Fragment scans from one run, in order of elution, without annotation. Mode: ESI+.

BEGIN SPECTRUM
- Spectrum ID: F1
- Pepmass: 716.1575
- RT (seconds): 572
Product m/z	Abund
716.1494	100
711.3247	18
690.9319	15
657.3254	15
638.9384	19
607.4169	18
422.7844	17
358.8144	16
339.9053	18
307.2200	19
291.2167	18
239.1088	15
216.1523	14
190.8934	16
END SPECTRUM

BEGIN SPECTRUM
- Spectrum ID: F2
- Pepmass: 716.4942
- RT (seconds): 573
Product m/z	Abund
713.4737	54
505.3397	64
460.8257	44
424.2674	59
378.6609	52
234.8334	59
233.1718	100
214.1330	59
210.9773	48
186.1193	74
166.1255	68
159.1375	40
137.0996	52
117.0908	56
END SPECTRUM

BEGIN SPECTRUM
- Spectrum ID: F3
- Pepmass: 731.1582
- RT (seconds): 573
Product m/z	Abund
731.1636	100
729.3398	11
728.5803	12
540.8605	11
505.3231	11
429.2922	10
355.8999	10
273.1926	16
262.1955	16
214.1358	13
204.1642	10
175.1327	10
153.0688	10
115.0728	21
END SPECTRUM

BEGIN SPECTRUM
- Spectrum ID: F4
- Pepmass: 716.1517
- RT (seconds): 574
Product m/z	Abund
716.1501	100
714.4965	15
713.4791	10
651.5892	10
447.2977	9
395.7581	10
299.1833	9
233.1728	10
204.1537	10
199.0597	8
197.1425	8
137.1062	24
108.0825	17
87.0398	10
END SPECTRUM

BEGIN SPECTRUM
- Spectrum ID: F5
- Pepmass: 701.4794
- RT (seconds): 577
Product m/z	Abund
701.4824	100
697.8007	26
679.4673	34
669.0681	45
425.9313	35
350.9040	26
330.2218	25
317.8848	37
291.2095	45
286.8557	34
244.1718	50
175.1311	37
117.0899	27
115.0785	65
END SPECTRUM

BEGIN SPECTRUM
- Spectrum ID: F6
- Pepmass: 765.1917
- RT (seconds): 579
Product m/z	Abund
765.1882	100
761.6122	8
687.8004	8
593.3812	8
547.9218	8
465.9709	8
465.8472	9
446.2935	11
268.8527	8
198.1125	8
195.8035	9
173.0813	7
157.1188	9
117.0885	11
END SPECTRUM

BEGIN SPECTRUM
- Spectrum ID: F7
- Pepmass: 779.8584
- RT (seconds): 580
Product m/z	Abund
779.8608	100
778.2043	13
777.5314	9
776.9707	11
776.1850	8
769.1022	9
619.4092	13
497.3981	7
466.1644	8
447.2757	9
337.2497	7
206.1461	8
174.0748	7
117.0917	9
END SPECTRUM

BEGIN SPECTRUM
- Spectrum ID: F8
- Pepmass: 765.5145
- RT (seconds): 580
Product m/z	Abund
765.5222	100
763.5431	21
687.1262	12
535.3664	12
416.2765	12
404.7675	12
397.9352	14
369.2917	12
361.2211	15
247.1712	12
233.1754	18
206.1364	13
137.1063	12
118.0971	12
END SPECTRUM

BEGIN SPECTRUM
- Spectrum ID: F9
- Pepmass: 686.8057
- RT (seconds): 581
Product m/z	Abund
686.8010	100
684.2034	9
683.1308	11
602.6198	6
525.3588	6
340.8012	6
313.2029	7
264.1789	7
244.1727	8
201.1100	6
186.1249	7
166.1354	8
117.0860	7
81.0319	7
END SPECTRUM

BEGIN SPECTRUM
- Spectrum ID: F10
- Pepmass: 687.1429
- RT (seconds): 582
Product m/z	Abund
685.4329	100
683.1425	48
621.4211	57
515.0216	57
514.8543	48
447.2921	67
376.2673	49
331.7198	77
315.8768	51
215.0625	54
195.7909	57
186.1273	67
115.0753	54
99.0814	46
END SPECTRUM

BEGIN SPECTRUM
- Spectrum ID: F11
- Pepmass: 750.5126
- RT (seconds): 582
Product m/z	Abund
750.5123	100
748.5264	39
746.8903	14
733.8941	14
726.8282	12
712.9822	14
708.2339	18
680.4991	17
621.4103	15
603.4205	16
554.8787	12
466.7958	12
439.7802	14
87.0456	13
END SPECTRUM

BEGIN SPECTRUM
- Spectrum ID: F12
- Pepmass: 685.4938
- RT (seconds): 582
Product m/z	Abund
683.1467	28
682.7943	27
682.4541	100
682.1621	32
562.8512	26
438.2873	20
331.2126	25
307.1532	26
215.1506	22
186.1273	35
184.8872	24
173.0797	21
166.1278	21
164.0981	24
END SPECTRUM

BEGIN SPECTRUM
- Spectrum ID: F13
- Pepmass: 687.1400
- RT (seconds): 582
Product m/z	Abund
687.1324	100
685.4785	13
685.4263	12
685.1634	9
684.7355	6
683.4753	9
267.1716	7
244.1643	9
233.1786	6
215.1507	9
157.1032	9
137.1051	6
117.0909	10
108.0849	13
END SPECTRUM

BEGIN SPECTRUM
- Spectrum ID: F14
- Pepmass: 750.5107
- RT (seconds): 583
Product m/z	Abund
750.5081	100
748.8504	10
746.6897	7
720.4617	6
504.3229	8
503.3215	6
474.3237	6
408.2806	6
369.2299	8
339.8925	7
293.7099	6
217.1056	6
157.1236	10
117.0900	8
END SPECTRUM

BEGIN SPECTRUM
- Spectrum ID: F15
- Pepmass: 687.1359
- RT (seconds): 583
Product m/z	Abund
687.1360	100
685.4401	16
685.1476	7
679.4707	9
673.3293	4
613.9355	4
549.3679	4
448.3029	4
321.7017	4
306.2073	4
229.1475	4
224.1658	4
117.0883	5
99.0770	4
END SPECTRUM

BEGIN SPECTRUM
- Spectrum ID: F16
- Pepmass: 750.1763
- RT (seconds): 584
Product m/z	Abund
750.1759	100
748.5003	52
746.4955	33
678.4686	22
665.4643	20
563.3227	19
555.3717	20
474.3265	22
380.2398	20
366.0023	24
351.7315	22
317.2215	22
277.8280	19
186.1315	18
END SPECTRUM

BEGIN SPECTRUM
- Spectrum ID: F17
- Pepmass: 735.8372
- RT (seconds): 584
Product m/z	Abund
735.8309	100
733.5227	30
732.8292	13
732.5219	22
683.0499	13
570.3833	12
335.2184	18
291.2090	15
232.1311	13
215.1510	13
175.1330	18
170.1120	14
157.1199	16
117.0895	24
END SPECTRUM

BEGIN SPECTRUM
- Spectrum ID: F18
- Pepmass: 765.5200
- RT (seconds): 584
Product m/z	Abund
765.5209	100
764.0153	10
763.5266	18
763.1949	12
763.0611	10
597.1940	11
504.3347	13
463.2105	15
306.2102	11
272.8430	12
217.1215	12
215.1630	13
193.0741	10
108.0890	10
END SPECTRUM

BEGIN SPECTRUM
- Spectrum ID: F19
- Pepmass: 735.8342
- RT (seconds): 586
Product m/z	Abund
735.8328	100
733.9963	16
733.5123	14
732.5263	13
567.3184	9
502.3450	13
371.1385	10
303.8745	10
293.1950	10
233.1676	9
159.1381	10
137.1058	9
117.0892	13
99.0836	10
END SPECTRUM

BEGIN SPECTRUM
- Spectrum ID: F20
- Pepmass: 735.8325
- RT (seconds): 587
Product m/z	Abund
735.8311	100
686.7876	9
590.0692	11
574.8904	10
408.7608	9
371.2493	9
355.8857	9
331.2263	9
259.8489	12
215.8216	8
210.1212	9
175.1300	14
137.1044	8
108.0846	17
END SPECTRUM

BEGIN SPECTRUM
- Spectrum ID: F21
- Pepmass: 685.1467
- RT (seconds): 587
Product m/z	Abund
682.7958	46
682.4692	100
649.6747	61
545.8743	52
478.3433	45
410.2314	46
351.2699	52
327.7064	45
234.8288	49
233.1744	56
215.1629	49
173.0723	54
101.1005	52
87.0524	45
END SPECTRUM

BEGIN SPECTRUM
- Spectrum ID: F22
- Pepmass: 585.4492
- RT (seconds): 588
Product m/z	Abund
585.4526	100
582.3213	2
518.3445	2
419.1346	3
375.2452	2
311.1479	2
297.0097	2
253.0992	3
246.9938	3
224.1656	2
175.0385	3
148.9853	3
90.9764	4
80.9454	2
END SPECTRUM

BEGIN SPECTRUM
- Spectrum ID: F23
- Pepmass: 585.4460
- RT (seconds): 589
Product m/z	Abund
585.4518	100
583.0405	4
582.3076	5
528.3547	6
527.2730	5
321.2471	5
236.9964	5
209.1017	5
184.8482	4
179.0008	4
145.1033	4
137.0564	4
133.0605	4
90.9753	4
END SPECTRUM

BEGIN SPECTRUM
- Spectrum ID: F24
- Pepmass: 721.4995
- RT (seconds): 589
Product m/z	Abund
721.4900	100
719.9167	11
719.5388	14
718.8273	13
718.7302	12
718.6807	11
340.2237	11
333.2689	12
273.1861	12
253.8492	11
233.1710	11
169.0818	11
108.0843	20
101.0927	18
END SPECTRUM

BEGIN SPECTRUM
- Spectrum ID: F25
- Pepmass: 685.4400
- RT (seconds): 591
Product m/z	Abund
685.4466	100
682.4550	52
681.8120	44
679.4642	38
654.9365	42
525.3751	41
416.2670	45
409.7757	34
390.2410	43
383.2614	44
325.2232	33
302.2050	35
209.1650	34
179.0602	35
END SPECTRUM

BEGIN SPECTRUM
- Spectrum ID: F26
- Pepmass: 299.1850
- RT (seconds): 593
Product m/z	Abund
299.1833	100
297.2361	11
297.1436	6
278.0862	7
257.0998	8
254.1585	7
228.1517	7
188.8628	6
173.0873	6
140.9206	9
133.0850	7
82.9436	7
END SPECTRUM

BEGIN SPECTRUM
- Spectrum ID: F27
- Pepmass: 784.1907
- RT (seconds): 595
Product m/z	Abund
784.1992	100
782.0542	12
781.3375	16
780.5184	16
777.8535	12
771.9346	16
770.5642	15
579.3765	12
495.3287	16
481.2988	15
429.4210	13
308.1802	15
199.0971	13
170.9631	15
END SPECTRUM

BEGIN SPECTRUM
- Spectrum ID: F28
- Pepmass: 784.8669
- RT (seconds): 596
Product m/z	Abund
784.8708	100
782.8953	15
782.5469	24
782.4255	12
781.7755	12
736.5233	11
719.5159	16
604.4121	13
556.3084	11
551.4010	11
311.7232	10
296.1534	10
284.1606	12
268.1183	10
END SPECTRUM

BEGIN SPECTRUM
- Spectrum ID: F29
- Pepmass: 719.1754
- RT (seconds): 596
Product m/z	Abund
716.9724	100
715.8098	96
672.3665	64
662.9324	68
458.8238	68
437.7852	79
431.7897	66
409.7784	64
358.9415	64
339.8982	92
266.1866	72
243.1541	62
196.1678	62
81.0299	64
END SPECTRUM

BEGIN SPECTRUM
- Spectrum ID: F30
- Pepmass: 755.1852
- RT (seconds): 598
Product m/z	Abund
755.1868	91
753.5168	100
753.2679	86
753.0176	31
751.5179	13
742.8341	10
735.4822	11
706.4572	11
639.4144	11
612.4274	15
468.3187	12
262.8373	11
234.8419	14
175.1345	21
END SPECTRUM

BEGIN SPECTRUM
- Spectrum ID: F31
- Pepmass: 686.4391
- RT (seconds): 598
Product m/z	Abund
686.4391	100
683.4539	17
681.9410	17
674.7012	13
467.3059	14
367.2332	40
360.7541	12
346.9732	12
331.2529	20
331.2308	15
305.8713	14
181.0845	12
125.0698	13
99.0804	12
END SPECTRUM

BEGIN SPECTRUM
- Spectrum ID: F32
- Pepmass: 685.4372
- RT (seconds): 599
Product m/z	Abund
685.4384	100
682.5672	4
682.4890	3
681.7770	5
678.4830	3
673.2042	3
622.3165	3
496.8335	3
248.8300	4
184.9752	4
175.1302	4
157.0784	3
108.0840	4
83.0848	3
END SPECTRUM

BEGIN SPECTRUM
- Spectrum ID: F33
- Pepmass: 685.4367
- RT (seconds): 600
Product m/z	Abund
685.4368	100
681.7940	3
670.5983	2
656.3600	2
643.0290	2
521.0293	2
505.3588	2
445.0721	2
274.0296	2
262.1943	2
244.1783	3
237.1100	2
179.0894	2
115.0758	2
END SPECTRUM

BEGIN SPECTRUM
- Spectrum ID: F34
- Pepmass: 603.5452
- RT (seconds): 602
Product m/z	Abund
603.5458	100
601.9609	4
536.0118	4
505.2925	4
501.2299	5
407.9924	4
398.9770	5
385.1877	5
365.8851	4
228.8176	6
217.0377	4
202.8896	5
193.0814	4
173.1155	4
END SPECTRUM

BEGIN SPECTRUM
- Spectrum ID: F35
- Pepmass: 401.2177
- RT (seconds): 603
Product m/z	Abund
399.3055	100
375.9514	9
371.9749	5
353.6745	7
352.6800	20
339.9971	8
325.1525	11
282.0660	5
278.0869	12
257.0188	5
254.9243	5
191.1299	5
128.9638	6
115.9591	13
END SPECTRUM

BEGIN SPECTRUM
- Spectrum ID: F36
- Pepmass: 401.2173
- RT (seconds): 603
Product m/z	Abund
401.2212	8
399.3072	100
389.6963	5
354.1713	6
353.1794	6
352.6814	12
342.0225	4
331.0716	4
295.1500	5
280.0814	12
232.1091	5
189.1612	4
159.9709	5
144.9691	6
END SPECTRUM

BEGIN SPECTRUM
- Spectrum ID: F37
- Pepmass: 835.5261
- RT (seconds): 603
Product m/z	Abund
833.8856	8
833.5844	8
833.2375	20
832.8999	25
832.5836	4
823.3295	6
759.5741	4
741.0920	4
725.7354	4
685.4307	5
174.0987	5
174.0791	5
173.0778	100
106.9609	4
END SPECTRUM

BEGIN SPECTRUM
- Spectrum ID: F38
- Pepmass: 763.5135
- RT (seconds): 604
Product m/z	Abund
761.7665	10
761.5096	11
760.5096	21
759.5375	11
706.8249	19
706.4814	10
706.1476	27
705.8732	10
624.8735	10
380.2489	10
247.8271	12
244.9553	10
102.0772	11
101.0710	100
END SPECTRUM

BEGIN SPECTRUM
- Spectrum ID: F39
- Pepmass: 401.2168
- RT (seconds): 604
Product m/z	Abund
399.3081	100
399.2008	5
354.6771	5
354.1783	6
353.1785	7
352.7005	6
352.6739	9
329.1509	5
318.9196	4
278.0888	4
225.0067	5
191.1432	9
125.9880	4
115.9613	13
END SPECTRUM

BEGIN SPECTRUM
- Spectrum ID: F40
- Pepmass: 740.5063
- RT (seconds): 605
Product m/z	Abund
740.5056	100
738.8232	8
738.7549	13
737.5050	8
685.4249	12
678.7061	8
554.3774	7
487.2502	7
456.1667	7
292.8753	8
286.8593	7
285.1257	7
233.1717	8
175.1380	7
END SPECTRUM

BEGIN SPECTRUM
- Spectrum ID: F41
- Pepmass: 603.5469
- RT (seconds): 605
Product m/z	Abund
603.5413	100
601.9316	9
601.5367	10
559.0213	9
439.0288	10
433.0323	7
410.2669	8
378.2274	8
293.1676	8
244.1430	7
229.1148	8
176.0305	7
97.0639	8
82.0211	7
END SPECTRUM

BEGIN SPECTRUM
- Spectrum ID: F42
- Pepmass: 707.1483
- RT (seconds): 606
Product m/z	Abund
707.1494	100
705.4659	13
705.1556	19
704.4799	12
691.4994	14
679.4378	11
649.8273	11
621.4250	11
607.3947	18
553.3278	13
447.2800	14
313.1932	15
302.2051	16
115.0745	26
END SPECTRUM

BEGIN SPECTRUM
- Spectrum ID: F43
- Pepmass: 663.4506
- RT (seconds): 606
Product m/z	Abund
663.4559	100
608.3867	21
607.3849	21
552.3398	38
551.3281	90
497.2683	16
496.2687	39
495.2610	77
440.2024	20
439.1997	50
383.1418	69
328.0845	20
327.0776	57
307.1543	12
END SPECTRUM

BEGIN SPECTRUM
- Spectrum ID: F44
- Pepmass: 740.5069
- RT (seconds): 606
Product m/z	Abund
740.5021	100
739.0034	19
738.8886	11
738.7617	18
738.5146	10
700.7095	13
685.4402	12
681.6617	10
622.0850	10
310.2100	13
190.9077	11
157.1230	12
99.0790	15
80.9466	10
END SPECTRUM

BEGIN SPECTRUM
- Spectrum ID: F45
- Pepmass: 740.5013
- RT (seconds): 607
Product m/z	Abund
740.5082	100
738.9933	9
738.8928	8
738.7521	11
737.8527	10
737.4818	10
722.0021	8
685.4392	18
301.6998	8
281.8553	7
215.1455	11
166.1189	7
123.0336	7
117.0900	12
END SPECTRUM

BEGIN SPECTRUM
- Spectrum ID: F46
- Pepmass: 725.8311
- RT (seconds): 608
Product m/z	Abund
725.8259	26
724.2839	3
723.8505	3
723.4838	3
722.4731	3
687.4417	12
686.4376	48
685.4356	100
665.4474	3
664.4582	9
663.4504	11
551.3369	4
495.2686	3
439.2043	4
END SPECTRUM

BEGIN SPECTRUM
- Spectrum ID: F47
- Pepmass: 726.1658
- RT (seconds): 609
Product m/z	Abund
726.1656	25
704.0024	4
687.4197	9
686.4371	38
685.4887	14
685.4357	100
682.1997	4
663.4549	8
635.4134	6
624.7411	5
621.4131	4
270.8839	4
267.1784	6
166.1290	9
END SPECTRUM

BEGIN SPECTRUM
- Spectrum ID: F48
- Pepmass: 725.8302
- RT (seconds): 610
Product m/z	Abund
725.8311	60
723.8280	7
723.5035	9
723.2504	6
722.5056	11
687.4449	15
686.4400	50
685.4403	100
685.1508	7
663.4460	11
641.4323	6
552.3433	6
551.3199	11
256.1330	7
END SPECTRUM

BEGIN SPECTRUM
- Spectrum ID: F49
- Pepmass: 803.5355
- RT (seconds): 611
Product m/z	Abund
803.5451	100
801.9072	20
801.5432	16
801.4833	11
801.4103	12
800.6221	10
800.5090	18
780.5471	10
757.5108	12
638.0355	11
533.3483	11
323.1992	17
243.1591	11
132.9941	12
END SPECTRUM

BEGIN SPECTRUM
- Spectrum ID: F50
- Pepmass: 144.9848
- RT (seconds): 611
Product m/z	Abund
133.9565	3
131.9617	30
123.9648	6
122.0709	3
121.9644	100
116.9721	5
116.0153	2
114.9576	3
END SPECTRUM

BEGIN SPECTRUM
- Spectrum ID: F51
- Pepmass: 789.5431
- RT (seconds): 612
Product m/z	Abund
789.5422	100
787.5529	21
787.1338	18
786.5274	17
785.9823	16
767.0222	19
740.1732	20
724.8409	14
456.9981	14
417.2524	15
357.2179	17
295.8376	21
289.9723	14
223.8098	18
END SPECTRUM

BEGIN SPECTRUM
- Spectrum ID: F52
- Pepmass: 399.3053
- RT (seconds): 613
Product m/z	Abund
399.3084	100
397.2904	13
397.2618	6
396.2511	3
377.9977	8
368.9971	3
367.9988	10
357.9926	5
346.9706	4
333.1976	4
330.9838	4
285.9770	4
285.0199	3
263.1133	4
END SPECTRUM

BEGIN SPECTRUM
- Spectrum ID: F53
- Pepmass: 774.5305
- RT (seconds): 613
Product m/z	Abund
774.5289	100
772.8760	14
771.5395	16
771.1469	13
770.5404	10
722.0998	14
716.5154	10
686.8198	12
545.3768	9
468.2242	9
448.2306	9
360.8966	9
351.2477	9
215.1464	9
END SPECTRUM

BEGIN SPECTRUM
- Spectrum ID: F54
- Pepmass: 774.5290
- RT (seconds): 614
Product m/z	Abund
774.5311	100
772.8790	24
772.6492	19
772.5291	24
771.7888	17
771.5336	17
770.5193	67
732.0624	16
671.7679	18
438.2834	18
371.2515	17
361.2240	19
334.9795	18
302.2039	17
END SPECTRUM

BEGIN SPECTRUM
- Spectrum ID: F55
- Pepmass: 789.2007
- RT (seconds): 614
Product m/z	Abund
789.2030	100
787.0963	9
785.5341	9
778.1004	9
768.0082	10
764.2847	9
740.5159	15
520.4639	9
512.8389	9
501.2178	12
438.2941	12
349.0369	10
244.1736	9
216.9190	11
END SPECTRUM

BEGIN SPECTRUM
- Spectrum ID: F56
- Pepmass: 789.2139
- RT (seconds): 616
Product m/z	Abund
787.5493	97
786.8673	100
786.3277	91
785.8769	80
768.9669	91
752.9795	83
732.8192	80
678.9601	86
520.8096	100
455.2455	80
373.2220	86
372.2422	97
159.1350	80
157.0869	80
END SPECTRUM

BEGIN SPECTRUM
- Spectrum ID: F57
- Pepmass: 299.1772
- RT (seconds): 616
Product m/z	Abund
283.0510	62
273.1803	79
260.9991	97
253.1855	93
80.9457	100
END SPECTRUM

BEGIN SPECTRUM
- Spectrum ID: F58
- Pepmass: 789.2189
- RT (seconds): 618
Product m/z	Abund
785.8610	85
774.1902	100
753.0122	82
750.6003	91
742.9781	77
599.3740	77
576.8600	77
559.5209	94
447.3269	79
437.2583	79
323.1666	79
285.8196	74
136.9687	82
123.0508	79
END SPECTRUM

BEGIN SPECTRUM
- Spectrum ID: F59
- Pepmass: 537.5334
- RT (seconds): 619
Product m/z	Abund
537.5372	86
504.8664	6
489.8055	15
488.8564	6
318.7865	5
299.3055	21
284.2624	5
283.2836	17
282.2773	100
281.2890	14
265.9568	6
209.0853	6
181.0980	5
177.0323	5
END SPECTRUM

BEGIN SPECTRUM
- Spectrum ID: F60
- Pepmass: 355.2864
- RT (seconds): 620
Product m/z	Abund
353.2607	63
353.1905	100
324.2495	78
299.1780	59
295.1581	78
295.1236	51
288.9593	44
287.1194	83
256.9567	63
210.0843	56
204.9442	54
203.9927	54
133.1009	46
129.9904	54
END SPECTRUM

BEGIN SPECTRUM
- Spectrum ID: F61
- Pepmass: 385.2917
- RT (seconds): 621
Product m/z	Abund
385.2914	100
383.2699	16
383.2355	6
383.1984	5
330.9052	5
300.0503	6
287.1636	6
253.1006	6
216.9369	7
181.1186	6
174.9879	6
139.1078	6
123.0398	18
80.9472	7
END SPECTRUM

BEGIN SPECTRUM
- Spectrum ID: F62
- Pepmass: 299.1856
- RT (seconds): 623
Product m/z	Abund
294.0156	42
283.1713	45
270.0593	57
242.1071	50
193.1218	42
156.9858	40
134.9851	53
132.9877	100
118.9728	45
96.9164	72
92.9469	53
END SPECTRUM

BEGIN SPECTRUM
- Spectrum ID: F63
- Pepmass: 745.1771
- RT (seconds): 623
Product m/z	Abund
745.1788	100
743.6194	12
742.6277	12
740.8503	13
726.4903	17
726.1724	15
705.1797	12
447.2744	11
322.7060	15
308.8034	13
264.1745	12
118.9977	12
117.0868	12
99.0794	13
END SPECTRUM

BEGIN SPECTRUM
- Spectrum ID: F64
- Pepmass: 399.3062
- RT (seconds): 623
Product m/z	Abund
399.3070	100
397.2890	14
397.2081	7
397.1667	6
382.3980	4
352.1398	3
344.2326	4
289.1003	4
284.9811	4
257.0426	4
213.9724	4
144.9893	3
115.0828	5
82.9408	4
END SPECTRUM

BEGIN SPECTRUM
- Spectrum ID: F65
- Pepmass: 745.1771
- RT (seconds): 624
Product m/z	Abund
745.1779	100
743.5192	14
741.8478	13
736.9852	12
725.8419	19
725.5223	10
642.7506	10
630.6806	10
591.0663	11
579.1763	11
364.9155	13
341.2239	10
308.1946	11
118.0986	10
END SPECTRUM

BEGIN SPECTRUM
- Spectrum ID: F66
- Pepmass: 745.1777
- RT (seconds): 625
Product m/z	Abund
745.1808	100
743.1849	14
742.7618	13
742.7042	8
742.5278	11
741.7288	9
741.5031	14
740.4991	9
692.1302	9
351.7452	10
264.1685	16
176.9967	8
123.0427	13
99.0789	9
END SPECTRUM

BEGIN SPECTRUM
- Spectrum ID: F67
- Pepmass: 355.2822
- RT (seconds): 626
Product m/z	Abund
355.2806	100
353.2609	5
353.1528	6
353.1132	5
352.7195	5
318.2041	5
289.1019	10
249.1481	5
217.0916	12
206.9984	8
184.0950	7
162.0108	4
END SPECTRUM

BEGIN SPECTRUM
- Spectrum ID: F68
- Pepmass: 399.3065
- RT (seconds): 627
Product m/z	Abund
399.3086	100
397.2882	7
397.2604	3
387.0046	5
376.9617	3
364.2640	3
364.2305	3
306.9399	3
259.8760	3
249.0723	3
245.9403	3
236.9178	4
233.0808	3
122.0019	3
END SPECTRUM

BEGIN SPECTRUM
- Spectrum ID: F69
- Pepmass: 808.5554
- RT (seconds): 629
Product m/z	Abund
808.5499	100
806.2184	8
805.5805	10
804.5548	17
786.5878	9
775.7474	10
759.8539	8
750.9894	7
740.6579	9
707.2209	7
511.3349	7
493.0082	7
386.9968	11
292.8554	8
END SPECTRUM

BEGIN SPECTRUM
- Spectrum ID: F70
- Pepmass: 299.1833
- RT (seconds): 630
Product m/z	Abund
299.1826	100
297.2847	6
297.1838	18
279.1546	7
253.1853	5
178.9982	5
135.0018	17
126.0915	8
90.9745	12
END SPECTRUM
